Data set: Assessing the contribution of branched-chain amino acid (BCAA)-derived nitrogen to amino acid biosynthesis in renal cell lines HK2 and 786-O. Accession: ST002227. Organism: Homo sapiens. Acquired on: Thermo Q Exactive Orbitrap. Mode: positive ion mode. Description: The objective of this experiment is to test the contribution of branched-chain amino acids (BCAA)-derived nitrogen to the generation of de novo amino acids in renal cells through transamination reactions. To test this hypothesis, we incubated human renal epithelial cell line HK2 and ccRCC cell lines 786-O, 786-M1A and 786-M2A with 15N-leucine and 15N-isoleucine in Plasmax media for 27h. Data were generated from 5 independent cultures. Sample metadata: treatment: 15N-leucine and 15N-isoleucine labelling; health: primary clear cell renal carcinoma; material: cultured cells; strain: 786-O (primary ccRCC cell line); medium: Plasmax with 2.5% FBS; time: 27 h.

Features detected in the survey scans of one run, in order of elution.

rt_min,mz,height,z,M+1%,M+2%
13.85,185.178,4.5e5,-,-,-
13.85,164.930,4.1e5,-,-,-
13.85,230.186,3.7e5,-,-,-
13.87,114.091,2.3e6,-,-,-
13.87,185.128,1.3e6,2,13,-
13.87,184.189,3.0e5,-,-,-
13.87,619.194,2.4e5,-,-,-
13.89,710.645,4.7e5,-,-,-
13.89,232.201,3.7e5,-,-,-
13.89,618.569,3.6e5,-,-,-
13.89,715.720,3.3e5,-,-,-
13.89,709.790,2.9e5,-,-,-
13.91,137.066,2.7e6,-,-,-
13.91,128.118,2.4e6,-,-,-
13.91,189.159,1.9e6,1,12,-
13.91,124.087,1.1e6,-,-,-
13.91,137.115,1.1e6,-,-,-
13.91,369.249,1.1e6,-,-,-
13.91,298.186,6.2e5,1,16,-
13.91,137.091,5.5e5,-,-,-
13.91,137.081,5.4e5,-,-,-
13.91,94.065,4.9e5,-,-,-
13.91,137.062,4.6e5,-,-,-
13.91,715.969,4.2e5,-,-,-
13.91,715.803,3.7e5,3,160,-
13.91,707.222,3.7e5,-,-,-
13.91,307.296,2.5e5,-,-,-
13.93,137.088,2.0e6,1,9,-
13.93,137.052,1.1e6,1,8,-
13.93,716.219,4.9e5,-,-,-
13.93,179.128,3.5e5,-,-,-
13.93,502.001,2.6e5,-,-,-
13.95,137.065,2.9e6,-,-,-
13.95,136.062,1.9e6,-,-,-
13.95,137.078,1.1e6,-,-,-
13.95,617.946,2.8e5,-,-,-
13.97,127.123,2.5e6,-,-,-
13.97,137.055,1.8e6,1,5,-
13.97,137.085,1.1e6,1,16,-
13.97,98.984,8.8e5,-,-,-
13.97,137.025,6.5e5,-,-,-
13.97,132.076,5.5e5,-,-,-
13.97,151.649,5.3e5,-,-,-
13.97,357.249,4.3e5,1,13,-
13.97,225.685,4.2e5,2,32,-
13.97,274.175,3.8e5,-,-,-
13.97,93.057,3.5e5,-,-,-
13.97,333.285,2.7e5,-,-,-
13.99,193.660,9.5e5,2,24,-
13.99,204.170,5.1e5,-,-,-
13.99,204.199,4.2e5,-,-,-
13.99,146.642,3.2e5,-,-,-
13.99,153.651,2.7e5,-,-,-
14.02,201.657,3.0e5,-,-,-
14.04,114.091,2.9e6,-,-,-
14.04,145.133,1.5e6,-,-,-
14.04,715.884,6.2e5,-,-,-
14.04,154.640,5.6e5,-,-,-
14.06,236.196,8.5e5,-,-,-
14.06,304.186,5.0e5,-,-,-
14.06,137.059,4.4e5,-,-,-
14.06,259.682,3.7e5,-,-,-
14.08,185.164,2.6e6,1,12,-
14.08,716.055,6.1e5,-,-,-
14.08,123.612,4.2e5,-,-,-
14.08,598.066,2.7e5,-,-,-
14.10,287.243,2.3e6,-,-,-
14.10,399.216,5.2e5,-,-,-
14.12,124.087,1.1e6,-,-,-
14.12,709.932,3.7e5,-,-,-
14.14,224.678,9.0e5,2,24,-
14.14,231.658,6.7e5,-,-,-
14.16,398.212,2.9e6,-,-,-
14.16,146.643,2.0e6,-,-,-
14.16,115.615,1.4e6,-,-,-
14.16,190.191,9.9e5,1,11,-
14.16,132.076,9.3e5,-,-,-
14.16,136.128,3.5e5,-,-,-
14.19,230.222,3.0e6,1,13,-
14.19,169.170,1.4e6,1,14,-
14.19,154.640,5.1e5,-,-,-
14.23,291.258,2.6e5,-,-,-
14.25,302.291,6.0e5,-,-,-
14.29,172.119,2.7e5,-,-,-
14.34,115.086,1.1e6,-,-,-
14.34,134.094,2.7e5,-,-,-
14.36,255.097,2.9e5,-,-,-
14.38,277.259,5.1e5,-,-,-
14.40,247.165,4.5e5,-,-,-
14.40,189.141,3.5e5,-,-,-
14.42,98.984,8.6e5,-,-,-
14.42,189.134,5.0e5,-,-,-
14.45,161.128,2.8e6,1,9,-
14.47,144.102,8.3e5,-,-,-
14.51,272.196,5.0e5,-,-,-
14.51,363.259,3.8e5,-,-,-
14.53,132.076,3.3e6,-,-,-
14.53,210.133,6.9e5,-,-,-
14.53,162.112,5.8e5,-,-,-
14.53,166.107,4.5e5,-,-,-
14.53,258.109,4.2e5,-,-,-
14.53,249.155,4.2e5,-,-,-
14.53,148.060,3.0e5,-,-,-
14.53,118.086,2.6e5,-,-,-
14.59,100.112,2.0e6,-,-,-
14.59,86.096,6.0e5,-,-,-
14.62,114.091,2.6e6,-,-,-
14.68,322.076,1.9e6,1,10,-
14.68,98.984,7.9e5,-,-,-
14.68,344.058,2.9e5,-,-,-
14.70,169.133,4.0e5,-,-,-
14.70,323.072,2.8e5,-,-,-
14.74,104.126,2.9e5,-,-,-
14.81,200.176,3.1e5,-,-,-
14.83,130.097,3.4e5,-,-,-
14.92,228.207,3.1e5,-,-,-
14.96,132.076,2.5e5,-,-,-
14.98,98.984,8.3e5,-,-,-
14.98,141.596,4.2e5,-,-,-
15.01,282.184,2.2e6,-,-,-
15.01,147.162,5.2e5,-,-,-
15.12,203.223,3.2e5,-,-,-
15.12,172.096,2.7e5,-,-,-
15.14,304.270,1.4e6,-,-,-
15.14,157.170,1.3e6,-,-,-
15.14,283.187,2.5e5,-,-,-
15.20,250.050,4.0e5,-,-,-
15.20,129.102,2.7e5,-,-,-
15.20,169.094,2.6e5,-,-,-
15.22,130.086,3.4e6,1,6,-
15.31,145.108,7.9e5,-,-,-
15.33,332.185,3.1e5,-,-,-
15.38,128.070,2.8e5,-,-,-
15.40,187.144,2.5e5,-,-,-
15.44,164.066,7.8e5,-,-,-
15.46,89.107,2.7e6,-,-,-
15.46,98.984,8.3e5,-,-,-
15.55,160.144,3.1e5,-,-,-
15.61,180.044,7.4e5,-,-,-
15.61,181.139,3.0e5,-,-,-
15.68,277.259,2.4e5,-,-,-
15.70,132.076,5.8e5,-,-,-
15.74,145.653,5.7e5,-,-,-
15.80,189.134,5.3e5,-,-,-
15.87,129.138,2.5e6,-,-,-
15.87,86.096,3.2e5,-,-,-
15.89,143.118,1.8e6,-,-,-
15.93,179.139,4.5e5,2,18,-
15.97,143.118,2.0e6,1,8,-
15.97,191.188,3.2e5,-,-,-
15.99,129.138,2.6e6,-,-,-
16.02,203.187,2.6e5,-,-,-
16.04,102.091,2.8e6,-,-,-
16.04,114.091,2.6e6,-,-,-
16.06,88.075,1.1e6,-,-,-
16.10,102.128,7.2e5,-,-,-
16.10,332.998,4.3e5,-,-,-
16.12,218.186,1.7e6,1,13,-
16.12,86.096,5.3e5,-,-,-
16.14,98.984,9.8e5,-,-,-
16.14,206.186,8.6e5,-,-,-
16.14,193.143,4.0e5,-,-,-
16.14,331.306,3.0e5,-,-,-
16.16,146.141,5.4e5,-,-,-
16.16,200.150,2.5e5,-,-,-
16.21,86.096,5.4e5,-,-,-
16.21,289.282,3.3e5,-,-,-
16.23,166.157,4.7e5,2,24,-
16.23,293.281,2.5e5,-,-,-
16.25,98.984,9.7e5,-,-,-
16.27,128.953,9.4e5,-,-,-
16.27,203.194,9.4e5,-,-,-
16.27,98.096,8.9e5,1,6,-
16.27,141.113,6.0e5,-,-,-
16.27,176.175,5.0e5,-,-,-
16.29,102.091,3.1e6,1,8,-
16.31,289.278,4.5e5,-,-,-
16.31,289.309,3.4e5,-,-,-
16.33,129.138,1.9e6,-,-,-
16.33,145.133,8.4e5,-,-,-
16.35,203.113,1.1e6,1,8,-
16.35,124.087,8.5e5,-,-,-
16.35,122.623,8.1e5,-,-,-
16.35,146.155,5.5e5,-,-,-
16.35,344.034,4.3e5,-,-,-
16.35,115.633,2.4e5,-,-,-
16.38,292.278,2.5e6,-,-,-
16.40,183.185,8.1e5,1,18,-
16.40,145.146,2.7e5,-,-,-
16.42,89.107,2.2e6,-,-,-
16.42,88.075,1.1e6,-,-,-
16.42,98.984,9.2e5,-,-,-
16.42,229.246,7.8e5,-,-,-
16.42,135.138,4.3e5,-,-,-
16.42,165.665,2.9e5,-,-,-
16.42,197.164,2.8e5,-,-,-
16.42,183.149,2.7e5,-,-,-
16.44,115.127,2.8e6,-,-,-
16.44,244.201,4.9e5,-,-,-
16.44,145.169,2.8e5,-,-,-
16.46,145.650,6.5e5,-,-,-
16.46,101.059,2.5e5,-,-,-
16.50,289.312,4.6e5,-,-,-
16.53,102.091,2.7e6,-,-,-
16.53,111.117,1.9e6,-,-,-
16.53,116.082,1.1e6,-,-,-
16.53,123.040,9.2e5,-,-,-
16.53,122.623,8.6e5,-,-,-
16.53,122.604,5.6e5,-,-,-
16.53,145.157,2.8e5,-,-,-
16.55,100.112,1.3e6,-,-,-
16.55,217.107,8.9e5,-,-,-
16.55,141.113,6.2e5,-,-,-
16.55,204.097,5.6e5,-,-,-
16.55,346.031,4.5e5,-,-,-
16.55,320.242,2.9e5,-,-,-
16.59,145.133,6.7e5,-,-,-
16.61,279.158,5.1e5,-,-,-
16.63,114.091,2.4e6,-,-,-
16.63,101.071,8.5e5,-,-,-
16.68,129.612,1.4e6,-,-,-
16.70,136.075,9.4e5,-,-,-
16.70,112.112,3.8e5,-,-,-
16.74,170.165,3.5e5,-,-,-
16.76,88.075,1.1e6,-,-,-
16.76,241.154,8.8e5,-,-,-
16.76,149.023,8.4e5,-,-,-
16.76,173.164,4.1e5,-,-,-
16.78,146.980,3.3e6,-,-,-
16.78,114.091,2.6e6,-,-,-
16.78,102.091,2.1e6,-,-,-
16.78,332.004,4.0e5,-,-,-
16.78,174.992,3.0e5,-,-,-
16.80,88.112,4.7e5,-,-,-
16.89,139.018,2.7e6,-,-,-
16.91,94.609,1.1e6,-,-,-
16.99,177.054,3.0e5,-,-,-
16.99,141.051,2.5e5,-,-,-
17.02,135.101,1.3e6,-,-,-
17.02,147.168,8.1e5,-,-,-
17.04,94.609,2.0e6,-,-,-
17.04,100.112,1.2e6,-,-,-
17.06,228.206,5.7e5,-,-,-
17.06,232.201,3.0e5,-,-,-
17.08,97.991,1.4e6,-,-,-
17.08,88.075,1.0e6,-,-,-
17.12,143.039,3.4e5,-,-,-
17.14,139.018,2.3e6,-,-,-
17.14,98.984,9.5e5,-,-,-
17.16,88.075,9.6e5,-,-,-
17.16,234.133,3.3e5,-,-,-
17.19,236.112,3.7e5,-,-,-
17.19,188.203,3.7e5,-,-,-
17.21,100.112,1.1e6,-,-,-
17.23,182.023,4.3e5,-,-,-
17.25,94.609,2.2e6,-,-,-
17.25,98.984,9.1e5,-,-,-
17.25,250.050,8.9e5,-,-,-
17.25,86.096,4.5e5,-,-,-
17.31,188.203,4.2e5,-,-,-
17.31,216.066,4.1e5,-,-,-
17.34,137.984,5.8e5,-,-,-
17.34,203.955,5.1e5,-,-,-
17.34,96.957,4.2e5,-,-,-
17.36,256.058,4.2e5,-,-,-
17.36,188.205,3.7e5,-,-,-
17.36,137.136,2.8e5,-,-,-
17.36,173.078,2.8e5,-,-,-
17.38,102.091,1.2e6,-,-,-
17.38,162.929,7.3e5,-,-,-
17.38,136.950,6.2e5,-,-,-
17.40,202.921,2.0e6,-,-,-
17.40,164.930,6.1e5,-,-,-
17.40,350.986,5.3e5,-,-,-
17.40,252.025,2.4e5,-,-,-
17.42,212.032,1.7e6,1,9,-
17.42,215.125,7.2e5,1,12,-
17.42,186.911,4.4e5,-,-,-
17.42,166.974,4.1e5,-,-,-
17.42,242.913,3.9e5,-,-,-
17.42,273.166,3.1e5,-,-,-
17.44,128.948,2.4e6,-,-,-
17.44,268.893,1.2e6,-,-,-
17.44,128.946,9.6e5,-,-,-
17.44,128.912,6.2e5,-,-,-
17.44,348.989,5.6e5,-,-,-
17.44,414.848,4.6e5,-,-,-
17.44,226.904,4.0e5,-,-,-
17.44,140.971,3.4e5,-,-,-
17.44,168.937,3.1e5,-,-,-
17.44,152.948,3.0e5,-,-,-
17.44,239.088,2.9e5,-,-,-
17.44,266.896,2.8e5,-,-,-
17.44,104.008,2.6e5,-,-,-
17.46,128.966,1.2e6,-,-,-
17.46,128.963,4.8e5,-,-,-
17.46,546.792,3.6e5,-,-,-
17.46,115.123,3.2e5,-,-,-
17.48,643.836,6.6e5,-,-,-
17.48,320.903,6.1e5,-,-,-
17.48,234.928,5.1e5,-,-,-
17.48,274.894,5.0e5,-,-,-
17.48,142.948,4.2e5,-,-,-
17.48,168.938,3.8e5,-,-,-
17.48,186.944,3.7e5,-,-,-
17.48,742.755,3.6e5,-,-,-
17.48,227.125,3.6e5,-,-,-
17.48,539.846,3.2e5,-,-,-
17.48,466.886,2.6e5,-,-,-
17.48,699.795,2.4e5,-,-,-
17.48,213.146,2.4e5,-,-,-
17.50,610.864,3.0e6,1,9,-
17.50,676.809,2.5e6,1,9,4
17.50,614.809,2.2e6,1,9,-
17.50,592.801,1.6e6,-,-,-
17.50,442.900,1.5e6,-,-,-
17.50,106.971,1.3e6,-,-,-
17.50,308.885,1.1e6,-,-,-
17.50,185.114,1.0e6,-,-,-
17.50,169.980,9.6e5,-,-,-
17.50,157.083,9.2e5,-,-,-
17.50,685.827,6.3e5,-,-,-
17.50,102.974,5.6e5,-,-,-
17.50,612.836,4.4e5,-,-,-
17.50,404.886,4.1e5,-,-,-
17.50,601.846,3.5e5,-,-,-
17.50,663.846,3.5e5,-,-,-
17.50,634.850,3.4e5,-,-,-
17.50,199.094,3.0e5,-,-,-
17.50,581.837,2.8e5,-,-,-
17.50,550.868,2.6e5,-,-,-
17.52,716.828,3.4e6,1,13,5
17.52,309.203,3.3e6,1,18,-
17.52,592.827,3.3e6,1,9,-
17.52,694.846,2.8e6,1,12,5
17.52,530.827,2.8e6,1,7,-
17.52,636.791,2.0e6,1,15,-
17.52,738.809,1.6e6,1,18,-
17.52,658.772,1.5e6,-,-,-
17.52,374.856,7.1e5,-,-,-
17.52,674.836,6.8e5,-,-,-
17.52,105.042,5.0e5,-,-,-
17.52,696.819,4.0e5,-,-,-
17.52,665.818,3.4e5,-,-,-
17.52,317.915,3.4e5,-,-,-
17.52,698.764,3.3e5,-,-,-
17.52,316.920,3.0e5,-,-,-
17.52,226.936,3.0e5,-,-,-
17.52,603.818,2.9e5,-,-,-
17.52,707.809,2.6e5,-,-,-
17.52,180.964,2.5e5,-,-,-
17.55,420.866,1.9e6,-,-,-
17.55,354.894,1.6e6,-,-,-
17.55,698.791,1.3e6,-,-,-
17.55,398.884,1.0e6,-,-,-
17.55,720.773,7.9e5,-,-,-
17.55,292.920,3.3e5,-,-,-
17.55,302.904,3.1e5,-,-,-
17.55,292.907,2.8e5,-,-,-
17.55,623.827,2.5e5,-,-,-
17.55,248.930,2.5e5,-,-,-
17.55,142.966,2.4e5,-,-,-
17.57,358.917,2.5e6,-,-,-
17.57,128.957,2.1e6,-,-,-
17.57,633.849,6.7e5,-,-,-
17.57,403.885,6.6e5,-,-,-
17.57,465.885,5.6e5,-,-,-
17.57,209.972,5.3e5,-,-,-
17.57,171.099,5.2e5,-,-,-
17.57,549.867,4.7e5,-,-,-
17.57,168.953,3.7e5,-,-,-
17.57,128.972,3.6e5,-,-,-
17.57,186.956,3.3e5,-,-,-
17.57,727.818,2.9e5,-,-,-
17.59,128.995,4.1e5,-,-,-
17.59,682.823,2.4e5,-,-,-
17.61,128.961,6.8e5,-,-,-
17.61,652.764,4.3e5,-,-,-
17.61,692.783,3.8e5,-,-,-
17.61,350.229,2.4e5,-,-,-
17.63,586.819,1.0e6,-,-,-
17.63,502.811,8.1e5,-,-,-
17.63,128.936,7.0e5,-,-,-
17.63,732.801,6.6e5,-,-,-
17.63,546.802,6.0e5,-,-,-
17.63,626.837,5.9e5,-,-,-
17.63,630.783,4.7e5,-,-,-
17.63,608.774,4.2e5,-,-,-
17.63,234.957,2.7e5,-,-,-
17.65,418.855,2.5e6,1,8,7
17.65,78.955,2.2e6,-,-,-
17.65,114.091,1.9e6,-,-,-
17.65,480.855,1.7e6,-,-,-
17.65,462.819,1.6e6,-,-,-
17.65,564.837,1.4e6,1,9,12
17.65,502.837,1.4e6,1,9,-
17.65,440.837,1.4e6,-,-,-
17.65,648.819,1.1e6,-,-,-
17.65,568.783,8.2e5,-,-,-
17.65,670.801,7.7e5,1,9,-
